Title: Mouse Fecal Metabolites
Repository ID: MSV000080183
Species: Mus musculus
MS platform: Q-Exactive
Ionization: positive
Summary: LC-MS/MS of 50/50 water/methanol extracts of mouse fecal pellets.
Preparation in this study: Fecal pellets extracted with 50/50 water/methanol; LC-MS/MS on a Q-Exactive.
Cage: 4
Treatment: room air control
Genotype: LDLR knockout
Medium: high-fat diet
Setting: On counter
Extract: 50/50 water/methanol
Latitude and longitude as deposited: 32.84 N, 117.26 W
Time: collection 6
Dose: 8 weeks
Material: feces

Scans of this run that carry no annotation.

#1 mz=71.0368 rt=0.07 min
55.055 23
56.965 100
57.058 7
60.958 6
67.510 19

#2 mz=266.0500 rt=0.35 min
120.003 4
122.071 55
123.075 7
134.033 100
135.037 5
144.048 12
150.007 4
152.057 7
169.986 5
199.991 4

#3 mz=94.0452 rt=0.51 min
62.024 4
71.029 100
72.028 20
80.035 17

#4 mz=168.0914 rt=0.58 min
104.057 4
120.081 37
121.084 100
122.088 19

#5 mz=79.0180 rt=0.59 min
56.965 100
67.510 22
76.515 13

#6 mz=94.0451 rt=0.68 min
71.029 100
72.028 18
80.034 21
81.033 4

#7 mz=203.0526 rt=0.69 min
84.044 5
86.096 100
87.100 6
116.071 4
126.055 8
132.102 95
133.106 8
138.055 11
157.133 21
203.053 8

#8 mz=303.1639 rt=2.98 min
81.070 4
86.096 4
95.085 7
124.076 18
126.022 16
138.091 6
166.086 4
180.102 100
181.105 9
257.128 20

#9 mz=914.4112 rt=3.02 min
148.076 51
166.086 85
194.081 30
273.159 35
291.169 10
301.154 44
302.157 9
319.164 100
320.168 19
462.267 12

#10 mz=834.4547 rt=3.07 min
126.022 11
148.076 65
166.086 100
194.081 37
273.159 42
291.169 11
301.153 53
302.157 10
319.164 95
320.168 22

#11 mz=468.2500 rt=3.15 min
70.065 4
86.096 5
285.159 17
301.153 6
343.165 18
344.173 100
345.177 23
468.249 30

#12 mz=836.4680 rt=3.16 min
108.081 14
126.091 15
150.091 33
168.102 63
178.086 37
196.097 22
275.175 26
303.169 44
321.180 100
322.183 20

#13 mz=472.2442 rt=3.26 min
124.076 6
168.065 6
180.102 100
181.105 12
303.169 25
304.172 6
347.160 26
348.163 6

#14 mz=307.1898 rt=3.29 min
71.086 100
81.070 97
91.054 74
95.085 85
99.080 88
107.086 75
120.081 93
131.086 85
145.101 79
164.073 83

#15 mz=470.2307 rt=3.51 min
86.096 12
103.039 4
180.102 6
345.144 100
346.148 24

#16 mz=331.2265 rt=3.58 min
81.070 71
83.086 45
95.085 49
107.085 44
109.101 45
135.117 53
147.117 52
159.117 44
161.132 100
313.214 95

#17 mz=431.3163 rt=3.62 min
81.071 80
95.087 84
109.103 63
145.103 60
147.119 66
159.119 69
253.199 72
271.210 80
395.294 100
413.305 69

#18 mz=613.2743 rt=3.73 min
126.022 16
180.102 100
181.105 34
206.048 6
303.169 6
304.173 6
337.252 9
462.267 19
463.271 6
480.278 7

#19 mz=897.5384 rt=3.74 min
147.117 5
159.117 6
213.164 6
247.168 5
319.241 4
337.251 7
355.263 100
356.266 28
373.273 80
374.277 21

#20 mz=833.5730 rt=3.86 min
301.179 6
335.236 9
353.247 100
354.251 30
355.261 10
371.258 87
372.261 24
373.273 21
389.269 20
427.245 9

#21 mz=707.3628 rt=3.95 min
290.101 22
291.105 6
292.117 18
343.165 43
344.172 100
345.175 22
468.249 10
469.254 7
593.332 29
594.336 13

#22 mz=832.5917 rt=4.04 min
271.169 20
335.236 31
353.247 100
354.250 38
355.262 34
371.258 49
373.273 29
389.268 67
390.272 25
407.279 22

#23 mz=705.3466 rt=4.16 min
290.102 20
291.106 5
292.117 14
343.165 100
344.169 26
415.186 6
466.234 4
591.318 19
592.320 9

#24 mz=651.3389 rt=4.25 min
124.076 6
162.091 5
206.081 10
238.107 100
239.110 13
361.176 8

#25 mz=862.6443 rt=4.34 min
355.263 12
356.266 4
373.274 13
374.277 5
454.353 100
455.356 32
492.404 10

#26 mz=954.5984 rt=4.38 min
355.263 22
373.273 22
395.294 32
396.298 9
413.305 100
414.308 30
415.319 13
448.342 7
466.353 67
467.356 22

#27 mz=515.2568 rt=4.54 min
126.022 13
270.079 4
298.110 100
299.113 19
300.113 4
337.252 6
462.267 7

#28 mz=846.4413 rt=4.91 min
69.034 4
107.085 4
119.086 100
120.089 9
135.080 30
281.138 4
415.211 12

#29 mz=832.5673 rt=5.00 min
62.060 23
155.010 5
268.263 6
299.257 100
300.260 21
379.224 5
422.266 19
423.269 4
440.277 26
441.280 6

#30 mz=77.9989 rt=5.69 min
52.019 100
53.003 6
55.018 7
61.012 4
63.998 9
72.938 7
